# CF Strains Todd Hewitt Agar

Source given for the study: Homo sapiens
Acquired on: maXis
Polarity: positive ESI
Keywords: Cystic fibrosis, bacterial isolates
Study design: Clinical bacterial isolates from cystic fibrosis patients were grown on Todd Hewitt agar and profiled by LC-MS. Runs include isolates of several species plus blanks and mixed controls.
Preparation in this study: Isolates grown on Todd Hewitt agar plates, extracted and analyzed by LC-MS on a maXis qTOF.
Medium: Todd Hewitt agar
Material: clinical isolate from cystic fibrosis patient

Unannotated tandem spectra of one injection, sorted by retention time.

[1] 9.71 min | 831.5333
831.5314 100
771.5143 79
772.5151 38
749.5292 18
750.5377 12
577.3843 11
578.3845 11
829.5317 11
690.5490 10
466.2686 10
827.5555 9
646.4276 8
94.8872 7
157.1068 7
175.1266 7
828.5158 7
754.5062 7
363.2048 7
396.2081 7
406.2304 7
367.3494 7
240.0625 7

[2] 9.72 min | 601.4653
601.4642 100
254.1366 5
199.0993 5
491.3032 4
255.1416 4
208.1293 4
236.1267 3
294.1344 3
329.1772 3
347.8742 3
283.1332 3
299.7265 3
276.1258 3
402.2815 3
599.3959 3
323.1360 3
488.3334 3
191.8482 3
288.1932 3
340.1388 3
520.3181 3
207.0651 3

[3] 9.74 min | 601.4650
601.4645 100
254.1355 12
208.1354 10
236.1220 9
195.1075 9
358.1347 7
599.3735 7
329.1825 6
331.2075 6
487.2762 5
111.1179 5
533.3717 5
362.2130 5
79.0550 5
219.1247 4
411.2873 4
430.2560 4
477.3180 4
597.9010 4
245.1329 4
145.8471 4
303.2513 4

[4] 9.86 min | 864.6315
474.3543 100
475.3564 27
413.2659 15
473.3345 10
477.3244 9
472.3358 9
434.1760 8
474.4410 5
474.8440 5
861.4877 5
516.3013 5
362.1635 5
157.1344 4
414.2691 4
476.3612 4
326.1846 4
334.8801 4
424.2482 4
412.2228 4
806.5806 4
227.1748 4
245.1314 4

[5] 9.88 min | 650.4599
650.4628 100
538.3339 57
647.4193 56
281.1395 53
648.4161 31
539.3394 28
235.1316 24
426.2116 23
382.2222 21
260.1626 19
408.2043 16
331.2042 15
587.3799 14
246.1487 14
475.2589 14
261.1634 14
520.3210 14
540.3337 14
251.0868 14
336.2029 13
245.1281 13
292.1539 13

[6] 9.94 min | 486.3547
486.3526 100
374.2279 79
375.2339 15
262.1008 8
377.1869 6
321.1225 5
374.0818 5
331.1865 5
374.2936 5
113.0962 5
258.2274 4
247.0614 4
140.1160 4
255.1602 4
341.0485 4
376.2420 4
203.1816 4
317.1284 4
135.0771 4
285.1806 4
467.3842 4
167.0662 4

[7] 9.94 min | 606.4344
276.1600 100
606.4328 77
258.1477 56
434.2877 52
322.1641 39
217.1216 35
277.1618 34
336.1807 33
364.1732 26
494.3100 25
235.1333 23
337.1818 14
304.1561 13
259.1508 13
189.1262 12
435.2970 12
323.1702 10
604.4188 10
234.1496 9
382.1852 9
177.0874 9
496.2924 9

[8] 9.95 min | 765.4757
765.4753 100
283.1179 33
265.1031 13
339.1779 11
763.4667 11
761.4952 8
706.4534 7
663.4989 6
388.2473 6
406.1838 6
237.1104 5
704.4291 5
477.3138 5
703.4395 5
705.4488 5
233.1714 4
388.1742 4
284.1208 4
524.3658 4
409.2709 4
390.1908 4
335.2035 4

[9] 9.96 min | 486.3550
486.3536 100
374.2311 56
375.2352 13
262.1050 12
164.0796 8
321.1178 6
447.3151 6
483.3579 6
123.0830 6
203.9673 5
101.0270 5
244.0933 5
377.2163 5
303.1123 4
127.0759 4
171.0763 4
224.1198 4
391.7809 4
182.0853 4
443.4218 4
109.0695 4
148.0760 4

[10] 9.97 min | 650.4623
650.4632 100
647.4177 59
538.3307 32
648.4197 29
486.3525 16
589.4041 10
251.0905 10
539.3443 10
334.1678 9
475.2672 9
408.2048 9
274.1464 9
587.3967 8
380.2107 8
535.2910 8
382.2167 8
492.3340 8
590.4103 7
281.1342 7
306.1401 7
263.1260 7
487.3572 6

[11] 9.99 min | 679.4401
679.4390 100
677.4214 72
338.3389 49
477.3159 35
321.3137 18
339.3434 16
388.2423 16
303.3037 15
465.3345 12
637.4718 11
239.0928 11
557.3395 10
620.4327 10
505.2704 9
151.1248 9
619.4207 9
551.4341 9
156.1364 8
283.1114 8
255.2553 8
237.0764 8
618.4352 8

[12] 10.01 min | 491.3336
491.3319 100
379.2065 29
267.0837 8
380.2093 6
381.2204 6
202.9010 6
200.9124 6
311.3034 5
367.7911 5
143.1132 5
284.0569 5
325.8070 5
196.0255 5
121.0600 5
123.0388 5
430.3744 5
175.1485 5
390.3456 5
167.0671 4
95.0518 4
149.0583 4
157.0867 4

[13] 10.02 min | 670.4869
610.4634 100
284.1454 70
498.3440 70
396.2748 44
499.3521 40
294.2019 38
211.0580 36
182.0808 36
456.2987 35
228.0853 35
611.4670 34
322.1992 32
117.0947 31
256.1550 29
306.1658 28
267.1247 28
368.2771 28
200.0929 27
340.2097 27
387.2159 27
341.2179 26
414.2815 26

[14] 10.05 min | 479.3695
479.3708 100
292.1201 51
236.0548 49
208.0630 31
348.1799 23
477.3426 11
125.0959 11
228.2786 10
201.1635 10
283.2469 10
183.1733 10
458.7135 10
148.0953 10
210.9449 10
211.1066 9
477.2478 9
183.8897 9
340.3111 9
197.1155 9
243.1122 9
369.2340 9
405.2425 9

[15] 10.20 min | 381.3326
381.3325 100
143.0846 11
123.0872 10
137.1340 10
341.1950 10
267.1679 8
203.0255 7
113.0031 7
339.3505 7
155.0305 7
379.1894 7
131.0230 6
190.0432 6
270.3094 5
107.0854 5
214.2431 5
277.2398 5
376.7893 5
379.1546 4

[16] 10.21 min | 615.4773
615.4778 100
177.0882 24
345.2141 21
309.2007 18
503.3443 14
132.0992 14
441.3214 13
589.4561 12
199.1326 11
588.4492 8
421.2579 8
148.0709 8
613.5546 8
265.1877 7
391.2280 7
314.1790 7
133.1019 7
151.0368 6
333.1971 6
429.2038 6
613.4930 6
347.1918 6

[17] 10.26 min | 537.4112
537.4113 100
282.2777 14
255.1550 13
535.3913 6
150.0321 5
283.2972 5
217.1658 5
197.1169 5
205.1927 5
371.1577 5
211.1989 5
337.2301 5
412.3756 5
395.2391 5
366.3440 4
387.1279 4
167.0363 4
406.3051 4
177.0881 4
255.1158 4
253.1446 4
497.9524 4

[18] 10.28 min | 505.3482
505.3494 100
393.2258 46
503.2851 33
395.2419 31
457.2849 19
169.0429 13
503.4440 12
281.0978 12
240.1640 11
351.1221 11
97.0644 10
181.0859 10
184.8964 10
391.2534 10
447.2894 10
240.8052 10
243.1337 10
419.0307 10
350.2472 9
211.0862 9
167.0312 9
168.0450 9

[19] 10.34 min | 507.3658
507.3661 100
395.2386 30
505.3452 21
149.0212 11
240.1585 10
505.3775 10
393.2300 9
339.3282 9
281.1119 9
120.0890 8
339.1869 8
179.8899 8
193.0510 8
499.7340 8
199.1109 8
123.1184 7
111.1179 7
238.1479 7
405.3662 7
363.2277 7
504.3441 7
192.1819 7

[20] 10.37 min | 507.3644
505.3469 100
393.2247 97
507.3629 59
281.0999 22
395.2409 17
160.1215 12
282.1015 12
458.2803 12
381.1831 11
412.2757 11
165.0847 11
504.2910 11
167.0368 11
259.2993 11
79.0073 10
151.1595 10
275.1231 10
505.1271 10
109.1029 10
222.0803 10
475.4307 10
300.3125 9

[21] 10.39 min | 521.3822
521.3782 100
519.3633 29
207.1731 25
250.1416 24
205.1615 21
253.1765 20
407.2372 19
132.0995 19
235.1728 19
165.1689 18
189.1644 16
233.1480 15
137.1297 15
409.2518 14
461.3600 13
296.1446 13
462.3854 12
87.0491 12
225.0793 11
195.1279 11
207.0625 11
247.2118 11

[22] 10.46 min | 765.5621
389.2045 100
345.2164 92
421.2580 46
317.2241 37
705.5379 26
388.2472 26
435.2864 25
477.3143 23
371.1897 20
346.2187 19
317.1859 15
417.2866 15
407.2146 14
323.1585 14
575.4254 14
605.4102 14
351.2237 14
343.2052 13
547.3921 13
315.2104 13
491.3579 13
603.5332 13

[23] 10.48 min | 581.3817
581.3829 100
497.2820 14
264.1249 13
469.2561 13
579.3557 11
470.2588 10
262.1071 9
192.1410 9
223.1291 9
539.3181 9
225.0802 9
190.1207 8
498.2858 8
167.0963 8
579.4084 7
311.2020 7
471.2670 6
229.1094 6
223.1042 6
134.0976 6
357.1470 6
163.1167 6

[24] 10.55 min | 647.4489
647.4479 100
535.3256 21
346.2711 18
645.4810 11
534.3333 10
536.3248 10
645.4272 7
538.3430 7
424.2101 6
591.4293 5
537.3389 5
155.0258 5
261.2296 5
362.1974 5
441.3983 5
517.3196 5
589.4500 5
205.1046 5
390.2655 5
539.5823 5
518.3460 4
607.2446 4

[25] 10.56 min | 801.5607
801.5594 100
741.5434 35
799.5352 21
797.5433 18
441.2482 16
312.1111 15
633.4198 10
742.5955 10
309.0946 9
546.3625 9
799.6604 9
690.4171 9
745.4831 9
88.1132 9
689.4417 9
794.6202 9
285.1238 9
477.2870 9
719.4733 9
742.5320 8
131.0324 8
322.2399 8

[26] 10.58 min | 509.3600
509.3613 100
397.2347 22
507.3351 7
398.2422 7
469.3746 6
125.1629 6
285.1411 6
358.7973 6
199.1250 6
354.2629 6
130.1602 5
209.1188 5
283.2610 5
436.3682 5
174.1298 5
284.2656 5
443.4145 5
477.3791 5
389.2519 5
256.2671 4
138.0837 4
109.1030 4

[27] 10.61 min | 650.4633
650.4632 100
647.4484 84
648.4496 53
538.3367 31
536.3257 25
418.2595 19
589.4445 18
590.4382 16
588.3962 14
216.1376 14
277.2306 14
401.4769 13
535.3239 12
262.1881 12
381.2720 12
478.3156 12
508.2039 11
647.3174 11
305.8982 11
175.1383 11
184.0948 11
309.2836 11

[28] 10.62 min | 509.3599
509.3596 100
397.2320 21
469.3276 8
507.3246 7
398.2443 6
123.0744 5
507.3907 5
411.1179 5
109.1423 5
119.0933 5
141.1465 5
266.0943 4
189.0230 4
195.0725 4
285.1020 4
419.1864 4
501.4953 4
282.2780 4
283.2625 4
132.1019 4
223.0886 4
246.1129 4

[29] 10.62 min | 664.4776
664.4776 100
508.3632 37
662.4898 26
552.3573 26
492.3303 25
336.2178 21
661.4582 20
396.2385 20
379.1664 14
207.1484 12
506.3427 12
380.2040 12
440.2164 12
234.1480 12
446.3282 12
306.1313 11
311.1184 11
509.3628 11
551.3182 11
553.3472 10
505.3177 10
478.4130 10

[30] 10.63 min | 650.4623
650.4634 100
647.4472 86
648.4542 63
538.3405 29
539.3433 21
589.4351 19
316.1910 19
325.2018 19
591.4142 18
447.2695 17
446.3325 16
128.0352 16
642.3632 16
627.3419 16
372.1732 15
435.2930 15
594.3934 15
151.9744 14
244.1676 14
205.1220 14
648.7475 14
232.1215 14

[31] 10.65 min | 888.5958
888.5963 100
392.1692 26
886.6090 18
389.2453 15
453.2105 14
828.5726 14
295.1137 13
157.1227 11
451.2236 11
294.1821 11
826.2070 11
827.5958 11
845.1884 10
337.1255 10
411.2031 10
607.3114 10
251.1342 10
280.1256 10
403.2013 10
377.2050 9
448.2430 9
132.1002 9

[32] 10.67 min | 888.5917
888.5909 100
886.5768 13
827.5677 11
477.3098 10
302.7187 9
335.1027 9
771.5530 8
260.7934 8
145.9937 8
286.9568 8
244.1648 8
232.1309 8
293.2035 8
593.4036 8
687.4827 7
352.1783 7
412.3204 7
475.0150 7
649.4219 7
826.5590 7
289.1499 7
450.2727 7

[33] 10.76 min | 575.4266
575.4245 100
573.4567 22
354.1890 15
573.3454 15
267.2626 14
162.1323 13
295.1851 13
298.1274 13
334.2108 13
60.9040 12
100.0464 11
276.2316 11
165.0844 11
518.3865 11
130.1590 11
132.1037 11
486.2973 11
125.0581 10
383.2111 10
124.0398 10
308.1900 10
358.4238 10

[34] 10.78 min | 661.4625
552.3494 100
440.2229 30
380.2047 27
553.3586 27
661.4660 26
492.3268 25
550.3708 20
390.2639 16
216.1352 15
336.2172 15
324.1457 15
334.2056 13
436.2693 11
278.1376 11
316.1895 11
510.3416 11
448.3368 10
659.4471 10
493.3513 10
372.2484 9
290.1845 9
396.2339 9

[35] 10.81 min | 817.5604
817.5625 100
814.5350 67
815.5472 54
815.0304 49
283.1189 18
816.0547 15
87.0473 10
815.6277 10
334.1638 8
325.1281 8
813.8557 8
265.1044 7
813.5467 7
429.2830 7
759.5054 7
704.4437 7
420.3794 7
233.1674 6
342.2063 6
348.1378 6
380.7442 6
381.1826 6

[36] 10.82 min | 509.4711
509.4713 100
397.3217 50
469.4276 14
398.3210 10
285.1705 8
286.1768 7
507.4386 6
267.1556 5
256.3164 5
356.2766 4
507.5177 4
397.3925 4
451.4933 3
439.5090 3
356.8483 3
324.2804 3
469.1352 3
470.4229 3
166.1647 3
430.6924 3
499.6520 3
507.5804 3

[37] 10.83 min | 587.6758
587.6755 100
585.5952 15
351.3611 10
533.4835 9
531.5146 9
117.1197 9
280.2157 8
239.2198 7
207.1736 7
357.2115 7
547.4557 7
584.6475 7
264.2164 7
451.4767 6
517.5865 6
240.2171 6
305.3465 6
120.1130 6
266.2076 6
346.2394 6
477.4111 6
479.4055 6

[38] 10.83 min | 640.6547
293.2365 100
296.2500 40
463.4017 30
637.5896 25
426.4160 21
314.2684 18
184.0979 14
285.1696 13
311.3653 13
297.2558 12
251.1452 11
618.0355 10
426.4637 10
110.0904 10
121.1043 10
64.0031 10
611.5205 10
99.0685 9
240.2510 9
181.1019 9
251.2429 9
592.4336 9

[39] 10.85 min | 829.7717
829.7724 100
283.1420 30
277.1688 24
826.7908 23
825.8130 22
554.5260 20
689.6564 19
392.1309 18
177.1505 18
273.2473 17
378.3139 17
721.7397 17
130.1206 17
245.1727 16
767.6336 16
775.0825 16
115.1005 16
249.2363 15
291.2857 15
772.7263 15
527.4712 15
728.6731 15

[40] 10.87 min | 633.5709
633.5721 100
521.4182 17
409.2706 10
522.4252 9
523.4342 7
631.5422 5
577.4962 4
465.3446 4
241.1250 3
410.2754 3
524.4479 2
630.6111 2
521.8140 2
572.5485 2
307.1725 2
573.5381 2
205.0325 1
631.6579 1
255.1852 1
135.1089 1
351.3181 1
335.1784 1

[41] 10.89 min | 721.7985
721.7985 100
719.7807 47
267.2024 29
465.5349 24
250.1800 20
335.3374 16
521.6129 15
679.8350 14
221.1736 14
623.6580 14
308.2858 13
661.7399 12
391.4295 12
578.7778 12
249.1855 12
290.2609 10
341.3111 10
579.7837 9
718.8641 9
717.8000 9
595.7281 9
132.1613 8

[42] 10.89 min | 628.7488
239.1577 100
295.2445 50
241.1761 26
221.1392 25
240.1555 24
521.5353 23
193.1318 17
149.1260 16
177.1322 16
223.1546 16
147.1111 16
169.1207 15
626.6773 14
151.1404 12
195.1476 11
297.2624 11
257.1726 10
365.3924 9
207.1950 9
221.1697 8
370.3471 8
477.5329 8

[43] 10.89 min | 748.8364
748.8411 100
186.2049 37
745.8628 36
746.8525 35
744.8595 34
157.1875 23
745.8231 23
264.2922 21
101.1076 20
117.1457 19
425.4442 18
545.5923 17
99.1273 16
326.3617 15
619.7028 14
233.2714 14
293.3333 14
633.7349 14
745.1404 14
215.2375 13
297.2551 13
177.1917 13

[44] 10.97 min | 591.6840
591.6833 100
367.3331 41
588.8165 26
435.4961 20
589.6156 20
389.4202 19
588.6960 15
419.4592 14
451.4986 14
589.7026 14
479.5124 14
589.9722 14
461.4940 13
587.7869 13
350.8688 13
387.4099 12
588.7363 11
263.1714 11
392.6702 11
289.1458 11
435.5318 11
589.1496 11

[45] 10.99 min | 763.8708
763.8674 100
761.8648 57
760.8719 33
117.1406 16
589.6719 14
701.8041 12
247.9382 12
304.3287 12
518.6765 11
176.1808 11
592.6605 11
651.7018 11
185.1954 10
335.0036 10
144.1829 10
279.2778 10
313.3615 10
244.7736 10
293.3050 10
432.4650 10
83.9074 10
176.1439 10

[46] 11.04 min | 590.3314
587.8131 100
588.8124 55
590.3317 40
215.2413 29
588.5636 16
371.9112 14
588.7386 13
422.9446 13
585.6728 13
271.3149 12
117.1443 12
531.2659 12
234.2813 11
389.4198 11
244.2770 11
368.3383 11
360.3643 11
588.6675 11
339.1299 11
556.1151 11
352.3394 10
196.9556 10

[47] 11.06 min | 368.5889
59.9437 100
298.8190 91
160.1026 89
174.1315 70
150.1557 58
310.2798 58
241.2626 48
366.8859 44
200.1975 38

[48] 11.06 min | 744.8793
688.8248 100
744.8778 49
666.8258 32
251.1979 29
554.6532 22
340.3598 22
228.1879 18
239.1623 16
246.2046 16
453.5430 14
716.8593 14
667.8279 14
576.6509 14
689.8223 14
223.1964 13
429.2944 13
233.2830 12
363.3752 12
195.0969 12
717.8766 11
636.6932 11
687.7817 11

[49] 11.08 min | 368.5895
259.1171 100
130.8429 90
115.1395 84
313.0593 71
331.8599 71
214.2636 70
181.9441 69
299.1896 61
168.9903 60
213.1503 56
88.1116 53
137.1583 43
366.3635 43
310.2546 40
107.1067 34

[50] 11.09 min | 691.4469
689.8030 100
691.4467 77
355.2240 33
301.1883 30
687.7771 25
391.4289 24
356.2324 24
357.2390 22
439.5172 22
688.7975 22
353.3920 20
358.2309 18
299.2061 18
551.7596 17
598.1573 17
307.2883 17
359.2119 17
575.4765 16
117.1451 16
228.1254 16
329.3689 16
481.3926 16

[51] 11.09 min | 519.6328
519.6339 100
237.2470 23
517.5947 20
517.6865 17
517.5343 16
516.5961 15
517.5610 12
262.2632 11
282.0498 10
508.4353 9
143.1655 9
277.2252 9
332.7081 9
363.3782 9
517.4848 8
251.2779 8
406.4243 8
238.2529 8
411.4948 8
143.1483 7
471.5015 7
316.3822 7

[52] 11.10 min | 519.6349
519.6337 100
237.2510 24
477.5708 14
155.1147 14
517.7081 13
517.5952 13
287.2828 12
149.0850 12
143.1557 11
277.3043 11
517.5195 10
319.3987 10
504.7022 10
387.4691 9
255.2710 9
501.0726 8
233.2226 8
515.7283 8
141.1856 7
315.3746 7
259.2224 7
173.2112 7

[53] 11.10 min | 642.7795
211.1543 100
229.1725 78
193.1353 59
640.6969 26
149.1288 25
202.1617 19
230.1811 19
268.3099 18
220.1799 17
165.1303 16
314.3307 16
212.1555 14
639.6917 14
341.3495 14
641.1896 13
296.3171 12
426.5042 12
195.0009 11
147.1105 11
242.9572 11
421.3377 11
640.7396 10

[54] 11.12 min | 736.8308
736.8295 100
239.1971 69
734.8167 54
733.8080 46
257.2154 23
237.1788 21
675.7837 15
732.8511 11
255.1966 10
563.6159 10
279.2102 10
308.2851 9
501.5388 9
240.2067 9
623.6500 9
673.7588 9
621.6417 8
676.7807 8
674.7607 8
221.1759 7
735.3218 7
193.1684 6

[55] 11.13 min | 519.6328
519.6325 100
517.5574 20
399.2234 18
309.7423 17
517.6934 17
237.2506 16
273.2885 15
143.1435 15
370.7940 14
351.3526 14
516.5942 13
238.2501 13
411.4324 12
477.5818 12
175.1105 12
329.3279 12
516.7222 11
333.3127 11
517.6080 11
125.1536 11
141.1522 11
209.1996 10

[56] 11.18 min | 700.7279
700.7305 100
698.7935 39
631.8143 13
258.3006 11
597.1442 11
209.2515 11
322.8507 10
697.8514 10
255.2546 9
587.6394 9
186.2085 9
400.4363 9
676.2737 9
252.2298 9
212.2651 9
351.3566 9
288.3549 9
360.3737 9
589.6025 9
645.6683 9
210.1760 8
124.1458 8

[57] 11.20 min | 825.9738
825.9614 100
352.3312 86
334.3136 75
353.3336 31
306.3037 28
770.8938 26
335.3162 20
464.5016 20
477.5264 17
332.2953 17
822.9023 17
823.9322 15
486.5683 14
821.9190 14
350.3175 14
823.9494 13
316.2943 13
768.8790 13
661.7543 12
351.3213 12
288.2864 11
304.2850 11

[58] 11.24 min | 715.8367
715.8363 100
649.7530 40
213.1729 15
650.7507 11
603.6677 10
669.7043 10
604.6581 9
376.4121 9
670.6858 9
713.7742 8
660.6476 8
200.2100 7
686.7314 7
713.8201 7
132.1623 7
214.1692 7
578.7956 7
466.8946 7
632.8743 7
432.4608 7
195.1528 7
175.1076 6

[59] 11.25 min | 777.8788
774.8580 100
777.8878 73
775.8660 69
504.5163 52
649.7496 44
505.5143 38
157.1914 33
177.1967 33
774.9606 31
390.3973 26
206.2291 25
235.2656 21
479.5103 21
200.2297 20
233.2725 20
152.0805 20
385.9580 20
594.6624 20
773.8544 19
178.1837 19
247.9371 19
469.4717 18

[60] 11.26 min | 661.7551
661.7546 100
477.5253 22
549.5795 10
489.5329 8
295.3188 8
601.7031 8
478.5302 8
280.2739 6
550.5856 5
658.7924 5
297.3351 4
417.4826 4
551.5933 4
251.3105 4
490.5371 3
296.3189 3
377.3613 3
395.3776 3
311.3493 3
237.2527 3
263.2732 3
259.2820 3

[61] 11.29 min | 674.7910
674.7974 100
480.5835 31
616.7545 28
594.7610 25
671.8920 20
671.8372 20
614.7465 16
213.1690 16
615.7445 16
562.6385 15
564.6282 15
370.4151 14
295.0094 14
482.5909 14
645.7944 14
672.8090 14
209.2102 14
592.7549 14
670.9654 13
572.6752 11
87.0873 11
195.1190 11

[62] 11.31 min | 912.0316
912.0304 100
909.9715 51
744.8581 27
477.5323 24
415.4061 23
387.3862 20
293.3086 17
433.4184 16
416.4083 16
572.6296 15
855.9771 14
433.5108 13
435.4274 13
341.3859 13
908.0009 12
388.4155 12
254.2664 11
361.3401 11
747.8267 11
855.0001 10
830.9236 10
214.2240 10

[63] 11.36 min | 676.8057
676.8051 100
674.7908 61
617.7588 29
633.7924 24
251.2750 21
368.4080 20
595.7554 20
673.7834 18
480.5814 18
616.7559 18
594.7667 16
146.1387 16
592.7475 15
482.5805 15
614.7378 15
171.1405 14
254.3195 14
370.4167 14
673.7469 14
135.0621 13
179.1794 13
296.9720 13
